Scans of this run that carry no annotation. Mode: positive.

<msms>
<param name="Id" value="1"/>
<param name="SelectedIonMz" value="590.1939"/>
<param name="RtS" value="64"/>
<MZ>120.0625 126.0774 128.0459 131.0350 138.0569 141.0179 154.0715 159.0320 172.0709 199.1042 232.0954 281.1566 285.0887 287.0401 313.1503 348.0376 348.1020 349.1020</MZ>
<ab>4 4 13 5 4 10 5 8 100 3 4 4 3 3 4 5 79 6</ab>
</msms>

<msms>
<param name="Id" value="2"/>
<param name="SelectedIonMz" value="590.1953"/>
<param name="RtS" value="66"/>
<MZ>99.0006 113.0239 126.0803 128.0451 136.0611 141.0164 159.0331 162.0539 172.0719 173.0721 174.0770 235.1027 331.1206 348.1033 349.1054</MZ>
<ab>3 6 4 7 4 6 3 4 100 12 4 3 3 68 13</ab>
</msms>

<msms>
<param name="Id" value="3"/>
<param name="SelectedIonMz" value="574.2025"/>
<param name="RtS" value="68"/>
<MZ>83.0636 97.0278 109.0304 113.0213 116.0671 126.0812 128.0521 138.0572 172.0697 213.0941 213.1222 246.0762 316.1111 317.1174 348.1043 349.1111 372.9726 409.1754</MZ>
<ab>8 11 6 10 10 24 7 9 100 7 9 7 7 7 46 12 8 7</ab>
</msms>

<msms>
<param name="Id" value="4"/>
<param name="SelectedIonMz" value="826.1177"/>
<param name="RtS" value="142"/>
<MZ>138.0536 162.0629 168.0671 180.0937 188.0708 189.0724 204.0888 205.0954 230.1195 274.0888 366.1420 468.0685 528.1848 621.8803 621.9236 622.0295 623.0324 624.0349</MZ>
<ab>11 4 9 4 48 10 5 28 5 8 10 4 4 5 7 100 23 5</ab>
</msms>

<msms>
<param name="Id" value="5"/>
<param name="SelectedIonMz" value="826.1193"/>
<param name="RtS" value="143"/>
<MZ>133.0461 138.0540 146.0555 159.0910 168.0609 180.0896 186.0810 188.0717 204.0903 205.0991 256.0779 274.0948 281.1172 366.1370 621.8549 622.0327 623.0317 635.3050</MZ>
<ab>4 7 4 4 8 5 4 62 24 26 5 6 3 12 4 100 15 3</ab>
</msms>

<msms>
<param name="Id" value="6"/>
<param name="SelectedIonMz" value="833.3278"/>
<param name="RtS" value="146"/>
<MZ>81.0332 138.0522 163.0615 168.0674 170.0699 186.0731 204.0865 205.0854 225.0495 274.0812 274.1010 366.1391 367.1424 440.1125 465.1013 493.1791 528.1880 529.1835</MZ>
<ab>5 12 6 26 5 7 100 9 5 11 9 50 7 6 5 5 22 13</ab>
</msms>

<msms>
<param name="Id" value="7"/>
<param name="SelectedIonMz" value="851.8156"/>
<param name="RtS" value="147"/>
<MZ>167.0355 168.0699 186.0723 204.0874 215.0560 229.1542 230.1599 256.0854 274.0930 275.1035 292.1029 293.1013 366.0873 366.1399 367.1425 528.1799 657.2259 849.6164</MZ>
<ab>6 23 13 92 7 36 6 8 100 8 57 8 9 92 12 10 7 6</ab>
</msms>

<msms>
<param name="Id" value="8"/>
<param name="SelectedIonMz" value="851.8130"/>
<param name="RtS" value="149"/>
<MZ>138.0555 167.0347 168.0651 186.0774 197.0472 204.0860 205.0905 215.0562 229.1569 256.0749 274.0919 275.0929 292.1025 293.1033 366.1400 367.1447 528.1960 657.2258</MZ>
<ab>13 10 11 6 6 61 7 6 9 8 100 11 49 7 70 11 9 9</ab>
</msms>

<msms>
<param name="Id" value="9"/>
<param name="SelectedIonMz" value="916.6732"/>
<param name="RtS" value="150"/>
<MZ>138.0576 144.1561 163.0543 168.0650 186.0692 204.0867 205.0873 238.0622 254.1038 274.0920 292.1011 293.1067 366.1394 367.1462 528.1864 657.2327 659.2372 690.2580</MZ>
<ab>6 5 7 10 8 92 9 5 5 100 58 15 88 17 13 10 5 11</ab>
</msms>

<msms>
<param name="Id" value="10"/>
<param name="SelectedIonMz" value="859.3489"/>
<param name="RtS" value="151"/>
<MZ>145.0479 163.0596 168.0664 173.0921 204.0861 274.1406 325.1131 366.1368 367.1407 454.2174 454.7160 501.2657 528.1921 532.2575 535.2421 690.2422 704.3432 705.3444</MZ>
<ab>11 45 7 20 100 8 15 50 8 14 7 9 17 10 9 12 72 24</ab>
</msms>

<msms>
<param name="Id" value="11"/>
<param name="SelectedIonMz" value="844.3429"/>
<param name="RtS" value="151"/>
<MZ>145.0489 163.0617 173.0940 186.0759 204.0855 205.0856 274.1349 295.1001 325.1120 366.1407 367.1393 431.2106 501.2651 528.1923 532.2535 690.2385 704.3483 705.3490</MZ>
<ab>7 49 28 13 100 12 13 25 22 44 9 11 10 18 8 14 56 20</ab>
</msms>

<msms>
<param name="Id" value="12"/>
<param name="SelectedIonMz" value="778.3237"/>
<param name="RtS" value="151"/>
<MZ>138.0515 145.0498 163.0592 168.0638 173.0934 186.0759 204.0863 228.1331 274.1411 325.1125 327.1116 366.1385 367.1302 431.2228 501.2714 532.2573 704.3519 705.3533</MZ>
<ab>10 12 17 14 23 12 100 6 15 12 5 27 5 7 5 9 30 14</ab>
</msms>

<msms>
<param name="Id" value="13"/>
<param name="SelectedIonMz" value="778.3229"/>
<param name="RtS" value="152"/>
<MZ>138.0533 145.0495 163.0605 168.0662 173.0919 204.0867 205.0916 274.1426 329.1838 366.1369 367.1416 368.1293 431.2119 501.2670 528.1852 532.2642 704.3480 705.3495</MZ>
<ab>6 12 31 13 35 100 10 6 6 30 7 5 5 9 6 13 42 11</ab>
</msms>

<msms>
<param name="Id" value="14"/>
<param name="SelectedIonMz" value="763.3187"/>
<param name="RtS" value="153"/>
<MZ>138.0565 145.0522 163.0592 168.0670 173.0912 186.0779 204.0876 205.0899 274.1396 295.1026 329.1799 366.1399 368.1208 501.2578 528.1896 532.2708 704.3478 705.3507</MZ>
<ab>8 7 23 11 23 14 100 15 13 8 6 22 7 11 7 9 37 16</ab>
</msms>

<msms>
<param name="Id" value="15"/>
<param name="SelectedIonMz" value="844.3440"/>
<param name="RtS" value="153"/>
<MZ>138.0541 163.0600 164.0636 168.0650 173.0916 186.0740 204.0853 295.1030 324.1454 325.1166 366.1392 367.1404 368.1297 369.1276 454.2241 528.1971 704.3450 705.3406</MZ>
<ab>11 57 8 11 31 11 100 11 12 14 33 9 23 9 9 14 56 17</ab>
</msms>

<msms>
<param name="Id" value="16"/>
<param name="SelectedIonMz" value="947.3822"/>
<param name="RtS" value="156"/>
<MZ>151.0854 163.0579 204.0871 213.1222 308.1119 324.1372 325.1368 366.1298 368.1272 369.1298 370.1350 477.1687 512.2016 580.2723 581.2396 581.2722 582.2920 704.3385</MZ>
<ab>4 6 6 15 5 44 10 4 100 40 10 5 5 45 6 7 6 10</ab>
</msms>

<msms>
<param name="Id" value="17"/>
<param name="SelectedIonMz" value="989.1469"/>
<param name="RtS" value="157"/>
<MZ>138.0605 151.0864 160.0452 163.0606 174.0606 175.0863 186.0754 191.0832 204.0844 279.0996 307.1137 324.1355 325.1441 326.1358 366.1422 368.1309 369.1335 646.2775</MZ>
<ab>7 4 8 5 6 9 4 6 20 4 30 100 28 12 8 48 14 4</ab>
</msms>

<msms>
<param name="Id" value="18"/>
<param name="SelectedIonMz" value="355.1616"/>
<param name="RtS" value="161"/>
<MZ>86.0980 110.0169 110.0709 124.0434 138.0813 146.0607 146.0982 150.1240 167.0796 180.1036 181.0501 182.0530 184.0693 206.1021 209.0372 221.0535 251.1372 279.1286</MZ>
<ab>7 6 6 7 6 14 8 6 8 6 100 24 6 12 6 23 8 7</ab>
</msms>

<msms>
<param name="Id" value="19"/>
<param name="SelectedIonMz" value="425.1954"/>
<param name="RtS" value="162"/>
<MZ>110.0582 116.0668 152.0719 162.0567 178.0869 185.0873 196.0982 197.1062 213.1231 214.1068 215.1131 232.1209 263.1371 264.1410 315.1758 345.1532 389.1684 390.1672</MZ>
<ab>11 28 29 12 16 15 43 21 24 100 26 20 15 12 11 14 58 13</ab>
</msms>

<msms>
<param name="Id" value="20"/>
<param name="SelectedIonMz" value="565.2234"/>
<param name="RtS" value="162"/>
<MZ>127.0397 134.0971 135.1038 136.0767 195.1104 197.1289 198.1290 213.1199 223.1075 233.0895 265.1188 303.1356 349.1388 367.1489 376.1619 385.1609 403.1731 421.1879</MZ>
<ab>5 100 7 6 10 22 9 6 11 5 7 5 17 8 5 21 10 6</ab>
</msms>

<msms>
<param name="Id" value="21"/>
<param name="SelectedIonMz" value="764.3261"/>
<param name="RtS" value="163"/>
<MZ>106.0663 138.0518 151.0854 174.0570 204.0870 213.1230 214.1266 268.0778 279.1230 282.1477 284.1582 307.1074 308.1163 324.1363 325.1369 368.1231 369.1309 397.2062</MZ>
<ab>4 4 4 4 10 100 16 5 5 10 7 8 4 36 7 13 6 6</ab>
</msms>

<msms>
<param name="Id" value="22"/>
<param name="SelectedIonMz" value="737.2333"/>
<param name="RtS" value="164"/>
<MZ>106.0635 151.0915 160.0419 174.0557 175.0862 189.0686 191.0856 208.0558 209.0910 210.0944 279.1152 307.1105 308.1166 324.1372 325.1389 326.1325 368.1266 369.1285</MZ>
<ab>6 4 4 9 11 12 8 4 7 4 12 31 8 100 18 5 31 7</ab>
</msms>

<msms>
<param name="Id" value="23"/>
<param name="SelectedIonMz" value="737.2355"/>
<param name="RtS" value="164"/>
<MZ>106.0646 151.0861 160.0419 174.0588 175.0879 189.0678 191.0832 192.0654 208.0599 209.0899 279.1154 307.1098 308.1136 324.1374 325.1400 326.1363 368.1270 369.1283</MZ>
<ab>7 11 8 14 10 8 8 6 8 7 13 45 9 100 19 6 26 6</ab>
</msms>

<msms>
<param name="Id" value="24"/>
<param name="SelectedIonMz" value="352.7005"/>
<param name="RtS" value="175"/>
<MZ>116.0694 130.0853 136.0617 146.0584 152.0929 158.0907 159.1117 160.1145 175.1192 192.0735 197.1277 202.1071 215.1405 220.1175 221.1223 259.1429 276.1623 277.1693</MZ>
<ab>12 6 67 21 6 8 41 6 13 6 6 17 6 100 8 6 14 5</ab>
</msms>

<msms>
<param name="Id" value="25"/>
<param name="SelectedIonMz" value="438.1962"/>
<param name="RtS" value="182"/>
<MZ>106.0649 110.0715 114.0350 136.0746 138.0641 146.0638 160.0396 166.0596 167.0628 178.1337 182.0563 188.0669 199.0866 210.0494 217.0976 223.1555 233.1358 261.1344</MZ>
<ab>24 77 12 14 32 11 14 100 11 16 12 11 11 13 20 11 14 24</ab>
</msms>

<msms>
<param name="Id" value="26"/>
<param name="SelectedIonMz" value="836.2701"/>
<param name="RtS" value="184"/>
<MZ>106.0650 159.0919 160.0322 174.0531 191.0866 192.0411 204.0851 213.0713 289.1064 324.1368 347.1134 350.0683 350.1177 351.1178 352.1133 366.1444 402.1494 794.3002</MZ>
<ab>13 6 6 14 9 8 9 7 6 22 5 8 100 17 9 12 7 7</ab>
</msms>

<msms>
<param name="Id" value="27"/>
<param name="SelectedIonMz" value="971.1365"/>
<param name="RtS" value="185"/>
<MZ>106.0643 160.0431 174.0552 191.0815 192.0464 211.0700 333.0909 350.1172 351.1186 352.1165 622.0291 623.0346 624.0340</MZ>
<ab>18 14 13 4 12 3 3 79 13 5 100 13 3</ab>
</msms>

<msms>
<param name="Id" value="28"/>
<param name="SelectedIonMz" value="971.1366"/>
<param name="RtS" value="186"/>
<MZ>106.0643 160.0425 174.0559 191.0797 192.0472 211.0707 312.1046 333.0891 350.1174 351.1192 352.1151 471.1348 622.0295 623.0291</MZ>
<ab>15 10 13 3 15 3 5 6 79 15 4 11 100 11</ab>
</msms>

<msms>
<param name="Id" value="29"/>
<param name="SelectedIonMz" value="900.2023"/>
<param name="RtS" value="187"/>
<MZ>160.0389 186.0785 191.0820 192.0435 204.0849 224.0492 278.0483 295.0732 312.1023 313.1007 314.0939 322.0817 333.0880 350.1194 471.1364 472.1362 473.1353 474.1501</MZ>
<ab>5 4 13 4 5 4 3 5 89 16 6 3 13 20 100 29 15 5</ab>
</msms>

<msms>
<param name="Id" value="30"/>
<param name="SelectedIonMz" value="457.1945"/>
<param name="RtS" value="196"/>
<MZ>147.0435 148.0499 155.1205 184.0707 197.1307 201.0547 202.0588 204.0993 205.1052 214.1493 256.0638 265.0922 275.1810 291.0645 292.2052 297.1137 323.0918 324.0933</MZ>
<ab>100 17 11 15 13 41 23 40 11 12 22 13 14 18 33 12 40 13</ab>
</msms>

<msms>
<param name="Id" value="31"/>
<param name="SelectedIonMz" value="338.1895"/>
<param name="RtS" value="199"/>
<MZ>119.0501 131.1301 145.0287 147.0444 175.0397 176.0427 177.0548 207.0646 208.0685 278.1385</MZ>
<ab>3 3 6 7 30 3 21 100 10 4</ab>
</msms>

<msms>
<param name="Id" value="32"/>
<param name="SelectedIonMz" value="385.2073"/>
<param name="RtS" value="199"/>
<MZ>116.0660 117.0765 119.0525 133.1053 143.1142 145.0283 147.0461 160.0756 175.0400 176.0435 188.0726 189.0855 189.1290 206.0826 207.0660 229.1521 245.1407 383.2046</MZ>
<ab>7 7 7 7 7 10 11 18 49 7 21 6 10 29 100 6 7 6</ab>
</msms>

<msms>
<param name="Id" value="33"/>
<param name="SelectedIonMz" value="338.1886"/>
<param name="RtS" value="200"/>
<MZ>91.0543 117.0383 119.0482 120.0543 130.0671 132.0824 145.0273 146.0590 147.0437 149.0667 160.0987 175.0382 176.0442 177.0531 180.0779 207.0645 208.0735 223.0926</MZ>
<ab>10 8 34 5 5 5 9 8 55 6 5 88 14 20 5 100 7 5</ab>
</msms>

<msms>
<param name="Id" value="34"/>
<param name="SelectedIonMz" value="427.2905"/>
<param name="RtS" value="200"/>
<MZ>86.0980 104.1062 125.0008 125.0974 184.0739 185.0762 215.1380 245.1353 258.1112</MZ>
<ab>5 17 4 4 100 7 18 6 4</ab>
</msms>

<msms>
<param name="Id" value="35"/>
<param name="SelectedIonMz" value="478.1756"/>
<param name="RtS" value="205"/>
<MZ>83.0611 106.0654 114.0357 120.0820 136.0766 155.1156 160.0418 162.0539 174.0572 189.0670 216.1104 217.0979 230.1364 234.1272 244.0974 245.0930 268.0826 460.1682</MZ>
<ab>24 91 19 23 13 17 100 44 17 38 85 88 32 25 15 14 14 23</ab>
</msms>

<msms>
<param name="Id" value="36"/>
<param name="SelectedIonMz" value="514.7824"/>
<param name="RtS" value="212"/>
<MZ>86.0965 143.1174 146.0792 162.0573 171.1116 177.0559 206.1161 211.1434 229.1540 259.1628 265.1525 269.1072 272.1710 284.1938 287.1577 288.1647 485.2841 513.2558</MZ>
<ab>27 25 56 19 37 20 19 18 28 57 17 24 18 19 100 22 24 19</ab>
</msms>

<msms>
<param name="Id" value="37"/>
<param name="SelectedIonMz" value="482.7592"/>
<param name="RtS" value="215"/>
<MZ>170.0596 175.1144 177.0566 187.1440 188.1481 206.0902 210.0827 213.0971 215.1381 220.0978 226.1188 292.2020 308.1984 309.2024 319.1481 322.2133 425.2122 467.2108</MZ>
<ab>7 8 35 100 12 7 7 6 56 16 6 7 28 7 8 22 12 7</ab>
</msms>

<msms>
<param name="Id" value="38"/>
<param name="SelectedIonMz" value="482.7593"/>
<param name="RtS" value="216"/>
<MZ>145.0286 163.0359 177.0533 187.1432 188.1453 213.1214 215.1364 220.0963 221.0967 226.1198 234.1127 290.1880 291.1710 308.1974 309.2003 322.2104 373.1892 467.2186</MZ>
<ab>9 11 100 71 6 6 16 55 6 6 20 9 14 98 14 48 10 10</ab>
</msms>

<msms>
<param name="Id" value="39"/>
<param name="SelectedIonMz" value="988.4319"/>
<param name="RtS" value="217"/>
<MZ>263.1378 323.1596 350.1163 359.1809 377.1932 470.2277 488.2378 506.2481 524.2589 555.2840 556.2839 585.2922 586.2980 621.3123 622.3161 639.3226 640.3262 641.3269</MZ>
<ab>34 11 12 8 10 17 8 9 11 21 9 43 12 65 24 100 36 9</ab>
</msms>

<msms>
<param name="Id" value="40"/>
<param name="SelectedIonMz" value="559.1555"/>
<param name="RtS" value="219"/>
<MZ>109.0256 146.0628 162.0549 163.0579 174.0584 177.0536 190.0508 208.0595 221.1276 229.1580 251.1411 262.0762 269.1524 297.1419</MZ>
<ab>4 4 100 13 3 6 36 11 6 3 5 3 8 4</ab>
</msms>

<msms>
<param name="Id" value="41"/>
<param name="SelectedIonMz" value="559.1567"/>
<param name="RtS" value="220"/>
<MZ>109.0305 116.0708 145.0566 162.0537 163.0553 177.0552 177.0988 190.0513 191.0562 208.0626 209.0628 229.1547 244.0871 249.1253 251.1347 269.1479 297.1481 362.2094</MZ>
<ab>7 5 4 100 10 9 5 24 5 14 7 8 4 5 6 3 4 5</ab>
</msms>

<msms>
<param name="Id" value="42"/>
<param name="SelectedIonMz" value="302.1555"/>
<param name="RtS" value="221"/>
<MZ>91.0539 105.0725 110.0720 119.0495 120.0570 120.0814 144.0436 147.0443 148.0492 159.0895 180.1024 185.0633 198.1065 202.0494 204.1003 213.0658 216.1266 258.1496</MZ>
<ab>7 11 12 12 11 8 7 100 8 7 7 7 14 6 32 10 18 6</ab>
</msms>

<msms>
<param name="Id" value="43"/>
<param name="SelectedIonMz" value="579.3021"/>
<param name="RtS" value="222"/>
<MZ>116.0681 120.0791 130.0886 131.0966 158.0800 163.0574 176.0912 177.0554 177.0952 208.0566 220.0946 263.1385 264.1432 271.1636 289.1732 290.1788 317.1675 464.2505</MZ>
<ab>10 18 14 7 14 8 100 11 11 7 8 22 10 7 46 18 16 7</ab>
</msms>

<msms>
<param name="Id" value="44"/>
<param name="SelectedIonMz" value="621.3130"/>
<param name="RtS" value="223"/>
<MZ>116.0692 177.0550 263.1402 265.1535 267.1690 293.1478 295.1621 313.1764 323.1592 331.9559 393.9718 415.9740 455.9888 476.0038 477.9911 540.0075 541.0070 558.0216</MZ>
<ab>13 60 47 16 20 12 19 11 18 11 18 21 16 17 52 100 15 36</ab>
</msms>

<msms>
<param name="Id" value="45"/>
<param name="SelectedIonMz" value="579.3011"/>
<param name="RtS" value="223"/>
<MZ>86.1004 120.0788 130.0871 146.0571 158.0808 175.1139 176.0908 177.0547 177.0933 215.1394 263.1416 264.1545 271.1597 289.1778 290.1699 317.1696 318.1820 417.1940</MZ>
<ab>5 11 13 7 8 7 100 6 16 6 37 6 7 45 6 19 8 6</ab>
</msms>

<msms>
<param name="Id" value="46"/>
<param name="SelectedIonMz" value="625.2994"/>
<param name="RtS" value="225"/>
<MZ>187.1078 220.1142 222.0748 222.0979 263.1422 274.1184 292.1300 335.1910 393.9713 411.2004 413.9853 475.9968 477.9890 540.0089 541.0117 558.0204 622.0296 623.0319</MZ>
<ab>18 4 4 6 8 4 3 4 4 5 4 6 8 16 5 6 100 38</ab>
</msms>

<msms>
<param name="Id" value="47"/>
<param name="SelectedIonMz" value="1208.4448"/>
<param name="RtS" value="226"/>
<MZ>149.1265 207.0585 229.1509 245.0880 263.1410 377.1930 438.2383 439.2412 440.2163 440.2587 477.2720 508.2293 585.2966 626.3324 639.3274 640.3323 661.2838 662.3012</MZ>
<ab>4 6 4 6 7 7 100 33 4 4 8 4 7 5 15 6 4 4</ab>
</msms>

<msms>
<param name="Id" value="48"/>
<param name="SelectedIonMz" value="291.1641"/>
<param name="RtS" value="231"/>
<MZ>107.0467 114.1024 115.0410 131.1273 146.0604 147.0442 157.1087 201.0530 204.1051 235.0733 236.0849 263.0695 265.0881 267.1000 268.1068 277.0900 278.0548 278.0887</MZ>
<ab>19 36 18 39 38 46 29 25 23 25 29 24 16 30 20 17 100 16</ab>
</msms>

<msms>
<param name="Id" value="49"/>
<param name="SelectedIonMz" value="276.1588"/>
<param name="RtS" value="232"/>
<MZ>98.0611 114.1029 131.1279 157.1066 158.1075 171.0438 176.1058 207.0777 219.0775 223.0759 235.0746 236.0749 237.0908 247.0804 263.0703 264.0730 265.0844 266.0900</MZ>
<ab>18 24 20 21 11 28 9 16 17 16 20 9 11 16 100 13 68 11</ab>
</msms>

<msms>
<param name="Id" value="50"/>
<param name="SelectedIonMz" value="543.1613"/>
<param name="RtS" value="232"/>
<MZ>146.0599 147.0631 153.0647 162.0555 174.0550 190.0505 192.0660 213.1231 239.1738 246.0725 275.1721</MZ>
<ab>100 7 3 16 25 6 16 6 5 3 3</ab>
</msms>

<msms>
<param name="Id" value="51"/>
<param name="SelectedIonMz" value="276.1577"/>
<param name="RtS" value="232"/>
<MZ>114.1028 131.1301 157.1066 158.1069 171.0491 191.0878 207.0792 219.0806 220.0830 235.0736 236.0795 237.0876 247.0759 248.0783 263.0690 264.0682 265.0863 266.0871</MZ>
<ab>54 27 42 14 22 21 43 33 18 35 17 35 62 19 100 31 92 40</ab>
</msms>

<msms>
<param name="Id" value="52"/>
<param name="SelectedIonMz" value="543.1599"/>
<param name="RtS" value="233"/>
<MZ>99.0427 127.0401 146.0590 147.0605 156.0738 158.0874 162.0539 174.0555 177.0537 187.1056 187.1464 190.0484 191.0750 192.0680 196.1451 197.1286 208.0567 215.0817</MZ>
<ab>3 5 100 10 4 3 19 16 8 4 4 7 5 10 4 4 5 3</ab>
</msms>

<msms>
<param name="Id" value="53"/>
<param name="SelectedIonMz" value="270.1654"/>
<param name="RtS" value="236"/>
<MZ>84.0818 91.0556 103.0557 110.0909 112.1117 119.0485 132.0608 147.0441 148.0501 150.0669 155.1189 163.0779 164.0791 165.0934 191.0695 192.0708 204.1041 248.1292</MZ>
<ab>8 8 5 5 15 25 6 100 12 9 26 17 7 7 63 4 5 11</ab>
</msms>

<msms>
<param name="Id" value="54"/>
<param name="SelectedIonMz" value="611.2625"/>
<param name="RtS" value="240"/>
<MZ>116.0724 126.0233 159.0909 162.0545 177.0544 178.0584 189.1064 201.0720 211.1425 213.1213 215.1332 243.1376 291.1303 301.1076 302.1099 329.1046 335.2371 478.2592</MZ>
<ab>8 6 7 9 69 14 9 6 6 15 6 6 11 100 30 23 10 12</ab>
</msms>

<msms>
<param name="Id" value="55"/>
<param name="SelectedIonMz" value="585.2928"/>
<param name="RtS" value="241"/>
<MZ>116.0713 120.0793 122.0575 126.0544 138.0536 166.0493 167.0511 181.0974 213.1201 215.1332 263.1350 279.1321 294.1817 295.1618 296.1672 297.1548 323.1570 542.2590</MZ>
<ab>11 14 10 7 21 100 5 15 16 6 6 6 5 18 9 14 7 6</ab>
</msms>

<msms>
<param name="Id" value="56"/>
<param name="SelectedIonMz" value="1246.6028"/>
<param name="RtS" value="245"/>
<MZ>207.0621 480.2764 500.2882 536.2950 597.3367 633.3445 634.3562 651.3597 652.3610 653.3643</MZ>
<ab>5 5 4 3 5 12 4 100 35 10</ab>
</msms>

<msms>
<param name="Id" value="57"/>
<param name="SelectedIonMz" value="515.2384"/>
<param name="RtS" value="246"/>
<MZ>109.0326 109.0634 116.0719 120.0835 127.0213 145.0289 145.0977 162.0561 166.0887 177.0537 178.0568 181.0940 204.1064 205.0880 229.1568 248.1259 271.0620 335.2298</MZ>
<ab>7 6 11 6 6 29 11 12 5 100 15 5 7 6 6 6 27 5</ab>
</msms>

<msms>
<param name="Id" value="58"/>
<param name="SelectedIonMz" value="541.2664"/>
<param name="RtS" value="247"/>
<MZ>114.0569 116.0677 120.0439 126.0549 144.1012 146.0605 166.0474 175.0360 213.1272 233.1325 243.1724 246.1163 251.1392 252.1369 252.1696 253.1765 444.2124 541.2635</MZ>
<ab>7 8 8 12 23 9 35 7 7 7 7 13 100 8 11 7 10 49</ab>
</msms>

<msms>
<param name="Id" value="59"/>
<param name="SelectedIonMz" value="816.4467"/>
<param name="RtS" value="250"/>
<MZ>169.1345 177.0551 197.1294 207.0617 208.0667 229.1542 230.1615 263.1337 293.1114 294.1114 296.1937 331.0826 392.1774 425.2790 426.2765 480.2797 489.2313 588.2889</MZ>
<ab>13 34 25 18 13 100 12 17 36 16 15 33 32 42 17 18 19 19</ab>
</msms>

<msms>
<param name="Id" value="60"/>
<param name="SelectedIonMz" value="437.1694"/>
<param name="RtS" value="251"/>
<MZ>116.0734 147.0437 177.0549 204.1017 205.1070 299.2021 318.0540 321.0756 334.0703 346.0695 348.0858 349.0720 363.0739 366.0928 378.0946 379.1015 420.1366 421.1427</MZ>
<ab>5 35 5 33 7 5 7 7 7 6 12 30 6 5 100 31 25 7</ab>
</msms>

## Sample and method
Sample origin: Mus musculus
MS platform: maXis
Preparation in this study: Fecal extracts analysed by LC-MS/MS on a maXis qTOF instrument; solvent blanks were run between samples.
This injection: time: week 1; treatment: antibiotics (ampicillin, vancomycin, neomycin, metronidazole) and bile acid gavage; method: maXis qTOF, LC-MS/MS; material: feces
Project: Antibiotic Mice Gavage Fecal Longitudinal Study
